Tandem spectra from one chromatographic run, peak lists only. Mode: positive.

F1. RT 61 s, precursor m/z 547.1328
# m/z;intensità
501.126;1000
373.084;722
374.083;383
355.070;319
502.137;265
201.008;154
483.671;154
207.022;124
547.130;124
271.049;121
247.051;117
230.039;111
460.472;111
188.996;101
193.024;101
522.209;101
441.139;97
181.016;94

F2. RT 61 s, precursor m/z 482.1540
# m/z;intensità
482.160;1000
147.067;742
373.081;686
85.028;639
251.065;296
356.075;258
129.051;253
219.016;211
265.087;207
310.121;188
307.200;174
155.069;160
441.029;155
355.076;150
256.977;146
187.055;141
465.165;131
239.060;127

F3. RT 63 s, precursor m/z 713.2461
# m/z;intensità
482.161;1000
482.655;604
373.079;353
251.073;175
338.982;172
501.139;149
628.509;129
583.073;123
484.156;117
622.016;115
644.709;112
355.064;103
520.133;97
358.107;89
396.772;89
204.082;86
378.124;86
514.990;86

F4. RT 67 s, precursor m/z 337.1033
# m/z;intensità
337.104;1000
130.066;96
228.968;60
335.114;58
224.125;56
139.039;53
149.061;51
299.315;48
330.661;48
277.175;45
214.904;43
272.103;43
272.150;43
294.007;41
278.940;40
201.144;38
239.107;38
319.089;38

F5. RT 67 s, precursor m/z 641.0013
# m/z;intensità
602.019;1000
623.042;860
582.026;800
596.541;800
502.010;780
576.564;780
492.317;760
560.499;720
289.944;680
497.057;660
165.991;640
199.011;580
540.007;580
592.874;580
603.020;580
268.947;560
351.962;560
388.972;560

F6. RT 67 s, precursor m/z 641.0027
# m/z;intensità
640.998;1000
602.027;605
501.131;172
622.031;162
538.014;137
497.996;123
307.955;120
186.074;116
478.976;102
501.988;102
329.000;99
581.972;99
608.104;99
341.983;95
518.136;95
571.609;95
198.945;92
434.984;92

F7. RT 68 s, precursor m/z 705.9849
# m/z;intensità
644.010;1000
602.032;269
705.982;233
645.005;135
307.060;76
339.047;74
628.714;74
289.932;72
518.000;72
647.157;70
86.058;65
257.955;65
407.928;65
610.060;65
647.201;65
235.982;63
456.987;63
367.926;61

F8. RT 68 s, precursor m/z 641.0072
# m/z;intensità
641.001;1000
602.015;439
243.943;215
331.221;165
606.139;165
579.950;160
447.099;148
398.063;143
556.256;135
582.018;135
622.017;135
138.982;127
498.248;127
168.065;118
372.875;114
252.174;105
631.005;105
247.936;101

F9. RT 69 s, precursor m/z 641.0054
# m/z;intensità
641.009;1000
602.021;935
455.995;417
271.103;324
269.986;306
500.528;296
374.997;287
422.083;278
538.012;250
334.951;241
498.239;241
637.873;241
344.034;231
367.247;231
214.127;213
298.171;213
575.451;213
603.034;213

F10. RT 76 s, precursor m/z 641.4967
# m/z;intensità
602.026;1000
259.953;261
522.734;236
603.025;223
453.988;198
288.084;191
562.791;191
641.490;191
531.899;185
562.645;185
573.534;178
328.895;172
183.956;166
245.936;166
533.351;166
580.749;166
556.069;159
633.209;159

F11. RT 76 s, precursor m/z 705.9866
# m/z;intensità
644.009;1000
645.014;305
705.984;295
646.020;80
602.041;73
301.895;51
315.902;51
375.088;51
623.033;47
677.985;47
102.973;45
573.495;45
608.020;44
677.651;44
396.704;42
631.824;41
497.862;39
282.994;36

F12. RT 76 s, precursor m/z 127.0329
# m/z;intensità
84.960;1000
102.966;798
86.964;257
80.047;229
120.979;193
83.047;184

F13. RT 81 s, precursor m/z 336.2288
# m/z;intensità
336.232;1000
206.118;271
331.209;244
257.149;122
207.117;118
289.175;118
150.067;103
213.105;103
293.896;103
294.943;103
100.061;95
113.068;88
158.995;84
160.882;84
310.915;84
272.907;76
160.099;73
176.993;73

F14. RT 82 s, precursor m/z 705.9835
# m/z;intensità
644.012;1000
645.006;367
602.014;289
579.424;133
524.031;126
412.939;90
542.979;87
492.410;81
511.096;78
84.961;75
451.947;75
535.751;75
337.101;72
235.923;69
371.983;69
597.233;69
316.947;66
395.115;66

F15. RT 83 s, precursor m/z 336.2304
# m/z;intensità
336.229;1000
206.116;422
319.214;107
167.117;88
215.110;70
107.051;67
333.203;65
85.073;63
130.048;60
238.893;60
304.194;60
293.173;58
162.093;56
222.080;56
319.050;56
125.096;53
148.075;53
320.174;51

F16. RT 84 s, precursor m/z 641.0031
# m/z;intensità
641.009;1000
602.022;718
219.026;269
407.103;269
566.254;231
597.969;224
439.507;218
182.995;186
331.950;186
582.026;186
592.391;186
499.056;173
149.060;167
311.961;167
555.918;167
248.945;160
267.943;160
353.988;160

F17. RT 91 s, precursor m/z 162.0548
# m/z;intensità
162.057;1000
131.030;179
144.067;110
116.047;101
129.020;83
134.068;83
127.978;80
146.035;80
131.976;77
139.984;77
97.026;68
120.051;68
105.034;65
117.045;62
138.976;62
144.045;54
133.158;48

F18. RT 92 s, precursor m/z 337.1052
# m/z;intensità
337.106;1000
206.117;332
282.033;76
190.108;65
207.128;59
206.076;55
335.067;55
107.048;48
109.054;48
303.003;48
183.212;41
187.103;41
200.000;41
285.063;41
244.103;40
331.223;36
220.885;33
207.190;29

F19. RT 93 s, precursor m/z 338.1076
# m/z;intensità
336.228;1000
338.109;455
206.113;369
207.128;151
282.029;110
264.016;96
162.061;91
283.091;91
130.065;86
171.147;84
182.884;81
228.055;79
286.019;77
300.035;74
303.198;74
130.937;72
250.220;67
107.045;65

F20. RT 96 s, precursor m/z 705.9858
# m/z;intensità
644.010;1000
645.018;343
705.979;325
602.028;84
473.061;81
515.025;79
644.235;79
102.970;76
274.047;76
544.526;76
359.961;74
391.483;71
575.890;71
437.922;66
643.879;66
407.410;63
477.500;63
336.040;61

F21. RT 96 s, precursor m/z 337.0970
# m/z;intensità
206.117;1000
130.064;273
131.071;176
217.062;176
269.092;176
331.217;163
262.106;145
84.046;119
112.110;115
220.059;110
247.140;110
271.051;110
148.902;101
205.137;101
135.004;97
220.032;97
293.054;93
297.987;93

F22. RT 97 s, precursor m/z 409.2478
# m/z;intensità
409.244;1000
215.139;371
312.195;240
195.112;105
167.120;88
313.188;82
126.056;81
98.058;57
196.114;57
381.022;53
204.002;50
339.205;50
359.248;50
136.081;46
396.070;42
110.971;40
152.129;40
237.148;38

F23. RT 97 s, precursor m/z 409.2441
# m/z;intensità
409.248;1000
312.192;282
215.141;281
126.056;185
167.117;100
216.144;65
263.992;54
305.057;50
406.724;48
240.986;47
313.199;47
127.049;41
407.327;41
84.078;37
169.137;37
320.098;37
321.211;37
129.104;35

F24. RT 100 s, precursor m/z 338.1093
# m/z;intensità
338.110;1000
332.233;426
162.093;337
193.049;327
217.084;317
207.115;297
300.160;297
299.948;257
334.064;257
233.028;238
209.083;228
159.020;218
206.113;218
333.151;208
336.233;208
204.929;198
275.152;198
157.017;188

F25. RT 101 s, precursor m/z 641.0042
# m/z;intensità
602.021;1000
641.001;989
603.035;344
622.080;242
562.025;183
338.105;172
362.905;167
506.952;161
564.025;156
353.948;151
524.705;151
170.966;145
351.962;145
552.246;145
601.848;145
639.258;145
263.947;140
333.946;140

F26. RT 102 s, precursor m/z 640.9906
# m/z;intensità
602.028;1000
603.018;467
244.929;400
288.935;400
617.962;389
196.110;378
369.374;367
240.003;356
365.178;345
373.944;345
484.047;333
621.821;333
369.982;322
521.973;322
126.053;311
278.094;289
516.866;289
334.117;278

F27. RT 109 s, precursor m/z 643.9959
# m/z;intensità
641.008;1000
642.003;325
602.028;296
591.075;256
447.910;238
542.016;238
298.212;203
639.977;203
560.561;186
513.111;180
510.894;174
507.550;163
600.763;163
639.891;163
173.960;157
432.919;157
288.128;151
612.495;151

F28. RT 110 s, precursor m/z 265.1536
# m/z;intensità
177.053;1000
265.153;905
248.129;230
145.024;199
120.079;193
149.061;152
218.100;149
244.089;142
84.958;139
192.861;122
178.058;118
169.939;101
156.985;98
179.990;98
98.064;95
167.022;95
202.946;91
96.018;84

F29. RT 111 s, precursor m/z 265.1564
# m/z;intensità
177.054;1000
265.154;539
145.027;135
240.897;77
116.073;65
247.091;55
117.034;54
87.080;52
178.056;50
178.938;50
134.040;46
135.038;46
190.041;42
248.137;42
261.141;42
115.085;39
149.057;39
177.029;39

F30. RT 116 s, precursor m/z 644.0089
# m/z;intensità
644.012;1000
641.004;262
602.023;175
144.067;91
641.507;66
596.551;52
285.181;47
416.104;47
642.179;45
538.009;43
582.011;43
575.189;41
396.055;39
444.924;39
622.026;39
352.946;38
385.039;38
438.222;38

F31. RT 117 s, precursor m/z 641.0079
# m/z;intensità
602.027;1000
641.012;622
521.999;200
294.173;191
490.470;173
564.548;173
556.782;164
617.999;164
360.113;156
510.593;151
519.006;151
84.044;147
357.144;133
421.061;129
595.052;129
243.914;124
498.362;124
267.915;120

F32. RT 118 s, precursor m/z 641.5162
# m/z;intensità
602.019;1000
582.031;303
603.029;200
392.836;194
541.994;194
234.067;183
550.786;183
539.560;177
386.879;171
567.114;171
637.906;171
394.339;166
546.196;166
206.970;160
637.971;160
390.968;149
638.356;149
141.105;137

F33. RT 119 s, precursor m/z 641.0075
# m/z;intensità
641.003;1000
602.017;245
355.958;202
126.055;197
324.160;167
398.251;163
374.046;155
425.793;146
542.919;142
619.706;142
238.871;137
272.123;137
457.986;137
582.009;133
339.400;129
531.451;129
204.080;124
237.058;124

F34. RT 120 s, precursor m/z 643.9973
# m/z;intensità
641.005;1000
602.022;675
641.510;417
539.997;325
311.948;282
371.083;258
640.501;233
580.606;202
204.215;196
231.085;196
280.949;196
629.690;196
542.005;190
381.957;184
434.866;184
602.448;178
396.171;172
640.940;172

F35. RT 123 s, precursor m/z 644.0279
# m/z;intensità
641.002;1000
602.026;494
641.507;435
488.928;371
186.078;324
622.035;217
540.688;166
168.062;154
610.317;150
562.964;134
345.195;126
413.963;126
599.963;122
215.129;119
519.086;119
603.039;119
467.860;115
404.939;111

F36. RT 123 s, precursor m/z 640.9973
# m/z;intensità
641.005;1000
602.021;673
582.038;266
562.018;215
309.839;182
494.698;182
177.053;178
248.916;173
521.040;168
603.700;164
319.077;150
485.380;150
493.927;150
504.121;150
612.982;150
250.952;145
487.943;145
269.121;140

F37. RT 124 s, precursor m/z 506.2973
# m/z;intensità
506.297;1000
312.191;201
215.139;195
409.246;173
126.051;123
414.015;95
227.101;92
240.912;92
503.575;92
237.032;89
288.926;89
355.083;89
454.719;89
421.216;86
275.181;84
435.030;84
454.040;84
474.565;78

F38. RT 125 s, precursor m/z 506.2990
# m/z;intensità
506.299;1000
312.193;351
409.241;243
215.147;197
503.606;180
504.185;144
300.161;125
422.234;125
452.231;125
338.047;111
408.195;111
426.131;108
150.060;105
251.947;105
401.068;105
358.074;98
460.748;98
278.003;95

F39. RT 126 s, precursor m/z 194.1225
# m/z;intensità
135.045;1000
79.053;301
188.993;223
149.014;214
91.053;204
121.099;204
130.106;204
106.073;194
131.080;194
170.973;184
130.964;175

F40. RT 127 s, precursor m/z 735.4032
# m/z;intensità
735.402;1000
371.192;553
141.101;156
372.195;130
195.110;98
171.116;92
169.099;90
366.057;88
664.376;83
266.155;77
379.074;77
197.121;75
622.028;75
648.324;73
733.891;73
667.959;68
733.240;66
450.005;62

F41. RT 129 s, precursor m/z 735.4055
# m/z;intensità
735.408;1000
371.193;547
169.100;241
274.140;207
372.200;144
365.213;95
337.221;87
266.150;77
664.370;68
141.104;64
622.039;55
401.131;48
567.323;46
563.794;45
169.193;43
169.135;41
462.279;40
373.135;39

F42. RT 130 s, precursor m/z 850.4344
# m/z;intensità
486.216;1000
850.432;663
169.098;424
487.221;294
389.169;164
462.285;143
527.820;117
294.180;114
392.902;101
266.033;98
266.145;93
447.053;93
641.104;93
757.845;93
248.142;90
304.034;90
683.365;90
274.107;88

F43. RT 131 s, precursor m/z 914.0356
# m/z;intensità
293.016;1000
294.015;142
644.020;121
518.950;96
521.903;90
126.063;88
622.033;75
458.422;68
412.476;66
911.369;64
295.032;62
733.932;62
521.472;59
802.938;59
156.018;57
171.118;55
311.022;55
471.508;55

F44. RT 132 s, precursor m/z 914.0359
# m/z;intensità
293.015;1000
644.020;138
295.007;116
294.024;106
138.053;73
147.976;64
311.028;64
396.368;64
648.762;64
485.104;62
576.449;59
271.034;57
392.035;57
434.322;57
669.555;55
733.035;55
650.487;54
678.913;52

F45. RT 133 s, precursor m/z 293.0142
# m/z;intensità
293.015;1000
247.011;110
275.087;78
166.089;58
262.023;56
247.152;48
99.026;46
105.032;46
124.029;46
154.999;46
86.095;44
152.145;44
288.044;42
254.118;32

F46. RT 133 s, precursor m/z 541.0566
# m/z;intensità
271.033;1000
156.010;345
273.029;127
377.155;45
108.043;43
498.499;39

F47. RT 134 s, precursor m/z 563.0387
# m/z;intensità
293.014;1000
294.018;157
311.028;128
292.983;109
295.011;102
271.027;55
173.094;42
296.018;37
554.570;33
334.042;31
241.039;30

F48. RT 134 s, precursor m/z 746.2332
# m/z;intensità
163.039;1000
268.084;504
746.236;334
600.177;245
325.092;202
269.088;128
408.494;121
579.001;113
147.030;92
122.027;87
597.006;85
601.182;85
146.028;81
126.060;77
317.101;77
164.040;76
466.230;76
214.038;70

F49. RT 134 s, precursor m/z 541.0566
# m/z;intensità
271.033;1000
156.012;476
273.028;142
272.037;122
186.077;97
215.135;85
204.088;81
416.720;79
180.976;74
380.947;63
353.105;58
537.757;58
116.077;56
353.185;56
396.233;56
126.055;54
108.047;52
480.439;52

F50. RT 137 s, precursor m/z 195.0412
# m/z;intensità
135.043;1000
120.083;747
148.080;626
166.089;475
103.054;364
179.000;313
190.010;283
121.066;273
133.095;253
177.058;212
116.963;202
105.067;182
149.986;162

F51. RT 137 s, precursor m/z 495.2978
# m/z;intensità
495.300;1000
147.044;190
493.289;133
155.117;129
375.240;114
453.263;103
268.100;96
302.034;92
212.031;90
437.279;85
286.151;81
287.187;81
409.024;76
129.133;72
225.092;72
466.268;70
144.067;68
318.995;65

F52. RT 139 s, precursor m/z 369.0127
# m/z;intensità
247.930;1000
348.005;844
246.924;750
176.034;656
286.986;609
141.100;594
231.055;594
294.186;578
330.993;547
187.155;531
366.928;531
147.046;516
275.265;516
297.677;516
229.977;500
129.113;484
354.130;469
75.062;453

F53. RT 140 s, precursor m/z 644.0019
# m/z;intensità
644.009;1000
641.000;130
602.013;76
138.057;68
327.000;49
414.723;44
336.986;43
499.490;43
273.069;41
465.079;40
640.935;40
110.025;38
476.845;37
604.154;37
395.944;35
640.535;35
153.063;33
162.919;33

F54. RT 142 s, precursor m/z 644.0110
# m/z;intensità
644.010;1000
641.007;140
602.024;98
641.995;54
215.134;48
641.273;35
641.520;30
571.715;30
546.288;29
413.275;28
580.628;28
247.925;26
293.020;26
244.939;25
566.654;25
314.756;24
623.357;24
204.009;23

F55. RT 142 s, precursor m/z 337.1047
# m/z;intensità
337.104;1000
84.082;164
275.820;90
132.105;74
212.133;69
153.050;56
320.064;56
323.219;56
134.044;53
88.075;49
169.091;49
182.047;49
296.160;49
232.039;46
335.153;46
311.806;42
312.909;42
313.216;42

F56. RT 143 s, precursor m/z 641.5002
# m/z;intensità
602.025;1000
205.099;505
519.001;355
622.034;355
521.957;346
641.502;346
479.865;337
492.559;337
520.007;327
399.102;318
311.956;308
595.220;308
501.889;299
484.212;290
199.085;280
602.230;271
221.958;252
578.203;252

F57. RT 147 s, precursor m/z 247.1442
# m/z;intensità
155.117;1000
247.146;801
229.198;746
112.111;449
84.080;415
146.034;383
239.126;345
98.095;272
238.100;272
129.141;265
210.105;251
237.086;219
178.081;195
119.048;192
75.092;188
225.085;171
230.225;171
166.078;164

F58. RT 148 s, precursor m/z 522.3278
# m/z;intensità
522.331;1000
312.190;660
409.248;402
183.151;340
211.145;340
126.051;219
215.142;204
308.200;145
203.106;112
189.048;104
201.011;98
295.073;98
378.104;98
473.137;98
231.132;95
313.201;95
451.261;92
117.089;89

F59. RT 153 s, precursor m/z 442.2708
# m/z;intensità
442.273;1000
206.118;451
277.192;150
440.253;149
294.222;123
205.132;102
147.044;61
223.145;60
425.244;57
276.209;53
207.120;50
402.075;31
151.038;27
220.132;27
313.181;27
308.139;26
162.053;25
179.009;25

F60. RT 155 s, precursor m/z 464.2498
# m/z;intensità
464.254;1000
281.091;112
208.074;104
173.092;101
245.197;95
379.156;84
390.182;84
231.149;82
303.126;82
421.240;79
219.982;76
206.865;74
231.999;74
251.139;74
241.052;71
443.180;71
277.120;68
371.071;65

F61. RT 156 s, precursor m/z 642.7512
# m/z;intensità
642.745;1000
641.004;688
139.065;375
466.507;250
449.793;231
560.709;225
498.794;219
380.019;213
531.984;213
288.186;206
314.179;206
382.954;206
458.218;200
622.022;194
176.892;188
321.117;188
366.092;188
486.429;188

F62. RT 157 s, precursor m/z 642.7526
# m/z;intensità
602.025;1000
642.750;798
641.014;790
476.961;438
599.442;386
622.031;351
353.091;307
441.768;307
583.100;290
516.079;281
540.003;281
591.550;281
491.748;272
520.738;272
116.072;263
287.949;263
335.092;263
554.563;263

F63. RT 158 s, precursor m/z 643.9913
# m/z;intensità
602.028;1000
641.005;890
641.509;352
569.701;308
641.914;225
323.845;220
410.002;209
355.215;198
617.994;187
295.129;181
370.099;181
284.022;176
521.982;176
557.159;176
175.075;170
519.377;170
634.754;170
169.101;165

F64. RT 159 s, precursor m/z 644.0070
# m/z;intensità
644.007;1000
602.020;278
641.007;214
569.704;79
641.491;79
640.963;65
561.220;55
642.002;51
378.931;49
267.052;44
601.061;44
640.919;44
444.195;43
450.905;43
521.157;43
145.051;41
290.111;40
619.994;40

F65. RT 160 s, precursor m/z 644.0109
# m/z;intensità
644.013;1000
602.025;169
641.510;122
641.002;95
641.465;86
318.972;81
392.021;77
455.991;74
435.976;68
597.567;66
640.953;66
204.089;63
310.924;61
317.149;61
329.149;61
603.023;61
275.079;59
612.945;59

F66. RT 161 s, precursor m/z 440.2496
# m/z;intensità
440.254;1000
147.044;367
294.217;298
206.118;284
292.203;91
277.198;89
438.231;75
295.223;56
204.103;55
276.215;38
205.143;37
223.144;36
148.045;27
278.196;27
218.114;24
119.048;22
179.159;22
274.189;21

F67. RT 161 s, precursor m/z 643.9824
# m/z;intensità
602.020;1000
640.995;993
641.505;445
569.741;274
213.130;267
262.930;253
487.813;247
295.188;233
367.179;233
451.115;233
575.215;233
314.005;226
436.516;226
341.099;219
625.750;212
257.114;206
287.067;206
315.114;206

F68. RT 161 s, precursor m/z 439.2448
# m/z;intensità
147.044;1000
294.220;527
292.200;520
206.120;434
204.102;420
439.244;267
275.173;182
221.135;111
277.194;105
293.208;95
119.049;76
281.083;75
148.050;69
413.002;67
207.117;64
333.095;58
425.237;56
215.137;55

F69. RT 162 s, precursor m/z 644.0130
# m/z;intensità
644.012;1000
641.005;180
602.027;139
641.507;100
301.129;37
120.084;37
163.046;36
535.178;36
235.132;35
342.180;35
602.290;33
522.006;31
524.125;31
311.114;30
598.493;29
151.189;28
303.152;28
539.208;28

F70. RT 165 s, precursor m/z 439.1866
# m/z;intensità
439.190;1000
147.043;673
292.203;664
204.102;457
201.058;296
206.117;204
298.110;150
294.217;149
256.057;128
295.222;125
422.165;125
119.050;118
323.093;95
202.060;93
277.194;93
274.191;90
148.047;86
315.131;77

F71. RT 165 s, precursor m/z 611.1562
# m/z;intensità
303.052;1000
304.055;464
465.102;191
129.054;102
303.001;87
565.640;87
524.293;82
466.105;76
532.399;76
223.036;73
162.954;67
247.062;67
306.841;67
325.179;67
391.986;67
130.054;64
167.059;64
517.277;64

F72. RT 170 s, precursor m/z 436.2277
# m/z;intensità
204.104;1000
147.043;980
292.201;868
436.226;300
218.122;174
421.218;152
119.048;150
221.128;143
274.189;139
275.201;132
275.176;110
205.024;106
219.120;102
422.212;95
297.126;91
293.213;88
284.103;84
129.142;82

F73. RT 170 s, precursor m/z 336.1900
# m/z;intensità
223.111;1000
261.159;776
214.104;553
176.110;404
233.160;404
129.096;351
86.096;298
90.997;287
233.131;277
332.226;277
112.089;266
136.079;266
173.063;266
227.115;255
333.154;255
171.123;245
121.078;234
206.048;234

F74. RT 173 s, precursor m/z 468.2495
# m/z;intensità
468.244;1000
234.109;446
322.212;419
177.055;415
304.158;253
204.101;232
147.043;197
145.031;177
163.043;152
451.154;142
445.090;138
139.041;131
425.492;131
178.057;128
279.901;118
266.074;114
281.003;111
424.028;111

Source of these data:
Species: Homo sapiens
Mass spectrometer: impact
Preparation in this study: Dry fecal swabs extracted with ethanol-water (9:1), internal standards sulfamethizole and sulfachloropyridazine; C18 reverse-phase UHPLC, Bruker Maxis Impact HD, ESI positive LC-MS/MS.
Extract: ethanol-water (9:1)
Time: day 24
Clinical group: healthy
Method: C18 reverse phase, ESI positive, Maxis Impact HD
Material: feces
Dataset: Malawi Legume Study
MassIVE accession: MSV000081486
